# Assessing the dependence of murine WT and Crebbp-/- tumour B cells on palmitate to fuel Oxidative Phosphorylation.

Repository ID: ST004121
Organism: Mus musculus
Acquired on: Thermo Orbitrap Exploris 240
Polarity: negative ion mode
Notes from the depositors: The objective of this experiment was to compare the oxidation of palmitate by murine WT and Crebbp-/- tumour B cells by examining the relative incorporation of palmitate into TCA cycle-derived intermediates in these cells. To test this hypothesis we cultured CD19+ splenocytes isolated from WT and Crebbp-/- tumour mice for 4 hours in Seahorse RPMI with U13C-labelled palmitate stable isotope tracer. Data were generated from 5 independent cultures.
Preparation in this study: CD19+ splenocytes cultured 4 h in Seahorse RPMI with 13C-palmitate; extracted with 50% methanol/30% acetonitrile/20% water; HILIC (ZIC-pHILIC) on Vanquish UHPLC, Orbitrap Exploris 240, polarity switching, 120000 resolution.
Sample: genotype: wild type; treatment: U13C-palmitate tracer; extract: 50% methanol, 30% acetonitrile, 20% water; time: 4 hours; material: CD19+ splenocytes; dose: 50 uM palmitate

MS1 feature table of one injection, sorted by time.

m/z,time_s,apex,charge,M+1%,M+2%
750.709,928,1.8e5,-,-,-
469.824,928,1.1e5,-,-,-
477.811,928,1.1e5,-,-,-
500.824,928,1.1e5,-,-,-
583.775,928,1.0e5,-,-,-
611.758,928,8.2e4,-,-,-
697.727,928,6.8e4,-,-,-
686.734,928,5.7e4,-,-,-
417.343,928,5.7e4,-,-,-
717.721,928,4.6e4,-,-,-
394.860,928,4.5e4,-,-,-
684.737,928,4.4e4,-,-,-
424.829,929,3.5e5,1,26,-
472.808,929,3.3e5,-,-,-
538.780,929,2.9e5,-,-,-
371.846,929,2.0e5,-,-,-
578.773,929,1.7e5,-,-,-
516.798,929,1.5e5,-,-,-
872.647,929,1.4e5,-,-,-
766.683,929,1.3e5,-,-,-
391.843,929,1.2e5,-,-,-
652.731,929,8.0e4,-,-,-
591.762,929,7.6e4,-,-,-
485.798,929,7.5e4,-,-,-
284.898,929,7.2e4,-,-,-
474.806,929,4.0e4,-,-,-
540.777,929,3.8e4,-,-,-
194.906,930,3.1e5,-,-,-
660.719,930,1.9e5,-,-,-
379.833,930,1.3e5,-,-,-
782.657,930,1.1e5,-,-,-
594.747,930,1.0e5,-,-,-
888.621,930,9.3e4,-,-,-
493.785,930,7.3e4,-,-,-
399.830,930,6.3e4,-,-,-
180.932,930,5.7e4,-,-,-
607.736,930,5.6e4,-,-,-
638.737,930,5.5e4,-,-,-
288.896,930,3.9e4,-,-,-
286.010,930,3.3e4,-,-,-
366.844,931,6.2e5,-,-,-
554.754,931,2.6e5,-,-,-
488.782,931,2.3e5,-,-,-
440.803,931,2.0e5,1,36,-
532.772,931,1.4e5,-,-,-
676.692,931,1.3e5,-,-,-
71.014,931,1.2e5,-,-,-
501.772,931,8.1e4,-,-,-
368.842,931,7.1e4,-,-,-
115.004,931,7.1e4,-,-,-
615.723,931,6.5e4,-,-,-
623.711,931,5.0e4,-,-,-
556.752,931,4.6e4,-,-,-
800.628,931,4.0e4,-,-,-
448.790,932,6.3e5,1,11,20
570.728,932,2.3e5,-,-,-
200.942,932,2.1e5,-,-,-
548.746,932,2.0e5,-,-,-
504.757,932,1.8e5,-,-,-
798.631,932,1.1e5,-,-,-
610.721,932,1.0e5,-,-,-
692.666,932,1.0e5,-,-,-
814.604,932,8.8e4,-,-,-
426.808,932,8.4e4,-,-,-
654.711,932,6.9e4,-,-,-
626.695,932,6.8e4,-,-,-
387.820,932,5.9e4,-,-,-
490.781,932,5.4e4,-,-,-
572.726,932,5.1e4,-,-,-
632.729,932,5.1e4,-,-,-
410.834,932,4.9e4,-,-,-
792.623,932,4.6e4,-,-,-
517.746,932,4.2e4,-,-,-
816.603,932,4.0e4,-,-,-
344.862,932,3.6e4,-,-,-
382.818,933,5.0e5,-,-,-
156.952,933,2.3e5,-,-,-
384.816,933,1.0e5,-,-,-
830.579,933,9.3e4,-,-,-
708.640,933,8.9e4,-,-,-
304.870,933,8.8e4,-,-,-
456.777,933,8.7e4,-,-,-
670.685,933,8.1e4,-,-,-
550.744,933,5.8e4,-,-,-
457.776,933,5.1e4,-,-,-
832.577,933,4.8e4,-,-,-
495.764,933,4.7e4,-,-,-
506.755,933,4.5e4,-,-,-
628.691,933,3.8e4,-,-,-
598.724,933,3.7e4,-,-,-
610.746,933,3.4e4,-,-,-
182.931,934,6.3e5,-,-,-
464.764,934,5.1e5,1,9,25
194.908,934,1.8e5,-,-,-
586.702,934,1.8e5,-,-,-
588.700,934,6.6e4,-,-,-
808.597,934,5.0e4,-,-,-
726.612,934,4.7e4,-,-,-
395.808,934,4.6e4,-,-,-
848.551,934,4.5e4,-,-,-
688.657,934,3.4e4,-,-,-
545.742,934,3.2e4,-,-,-
398.792,935,4.4e5,-,-,-
564.720,935,2.1e5,-,-,-
664.677,935,9.1e4,1,35,47
724.614,935,8.3e4,-,-,-
404.826,935,8.0e4,-,-,-
686.659,935,7.5e4,-,-,-
648.703,935,7.4e4,-,-,-
566.718,935,7.2e4,-,-,-
846.553,935,7.1e4,-,-,-
824.571,935,6.7e4,-,-,-
626.720,935,5.2e4,-,-,-
748.658,935,4.0e4,-,-,-
606.712,935,3.9e4,-,-,-
770.640,935,3.9e4,-,-,-
554.728,935,3.3e4,-,-,-
74.025,936,1.5e5,-,-,-
602.676,936,1.4e5,-,-,-
520.730,936,1.3e5,-,-,-
542.738,936,9.6e4,-,-,-
140.940,936,7.9e4,-,-,-
184.929,936,5.1e4,-,-,-
522.728,936,4.6e4,-,-,-
526.764,936,4.6e4,-,-,-
595.720,936,4.3e4,-,-,-
604.706,936,4.1e4,-,-,-
786.614,936,4.1e4,-,-,-
511.738,936,3.6e4,-,-,-
104.054,936,3.5e4,-,-,-
154.915,937,5.8e5,-,-,-
216.916,937,9.7e4,-,-,-
604.674,937,6.3e4,-,-,-
298.862,937,5.1e4,-,-,-
802.589,937,4.7e4,-,-,-
444.779,937,4.2e4,-,-,-
222.021,937,3.6e4,-,-,-
534.751,937,3.3e4,-,-,-
623.684,937,3.3e4,-,-,-
292.828,938,3.6e5,-,-,-
336.817,938,2.9e5,-,-,-
414.766,938,2.6e5,-,-,-
496.711,938,2.2e5,-,-,-
374.773,938,2.2e5,-,-,-
194.908,938,2.0e5,-,-,-
580.694,938,1.6e5,-,-,-
420.800,938,1.5e5,-,-,-
442.782,938,1.5e5,-,-,-
400.790,938,1.3e5,-,-,-
436.774,938,1.3e5,-,-,-
74.968,938,1.2e5,-,-,-
141.974,938,1.1e5,-,-,-
498.710,938,1.0e5,-,-,-
416.764,938,1.0e5,-,-,-
536.704,938,9.4e4,-,-,-
596.668,938,9.0e4,-,-,-
520.756,938,8.7e4,-,-,-
702.633,938,7.8e4,-,-,-
642.694,938,7.7e4,-,-,-
582.692,938,7.4e4,-,-,-
430.740,938,6.4e4,-,-,-
512.685,938,6.4e4,-,-,-
658.669,938,6.4e4,-,-,-
474.730,938,6.3e4,-,-,-
862.527,938,6.1e4,-,-,-
460.754,938,6.0e4,-,-,-
536.730,938,5.6e4,-,-,-
322.842,938,5.4e4,-,-,-
172.926,938,5.3e4,-,-,-
472.751,938,5.2e4,-,-,-
266.011,938,5.2e4,-,-,-
260.906,938,5.2e4,-,-,-
504.782,938,5.0e4,-,-,-
553.729,938,5.0e4,-,-,-
840.545,938,4.7e4,-,-,-
622.686,938,4.6e4,-,-,-
398.818,938,4.5e4,-,-,-
764.632,938,4.3e4,-,-,-
634.624,938,4.3e4,-,-,-
682.648,938,4.1e4,-,-,-
878.500,938,4.0e4,-,-,-
864.525,938,4.0e4,-,-,-
780.606,938,3.9e4,-,-,-
620.713,938,3.8e4,-,-,-
742.649,938,3.7e4,-,-,-
742.586,938,3.7e4,-,-,-
672.663,938,3.7e4,-,-,-
704.631,938,3.7e4,-,-,-
644.692,938,3.7e4,-,-,-
645.698,938,3.6e4,-,-,-
552.678,938,3.6e4,-,-,-
673.662,938,3.5e4,-,-,-
254.872,938,3.4e4,-,-,-
818.563,938,3.4e4,-,-,-
696.624,938,3.4e4,-,-,-
880.498,938,3.3e4,-,-,-
726.676,938,3.3e4,-,-,-
522.754,938,3.3e4,-,-,-
756.562,938,3.3e4,-,-,-
710.639,938,3.2e4,-,-,-
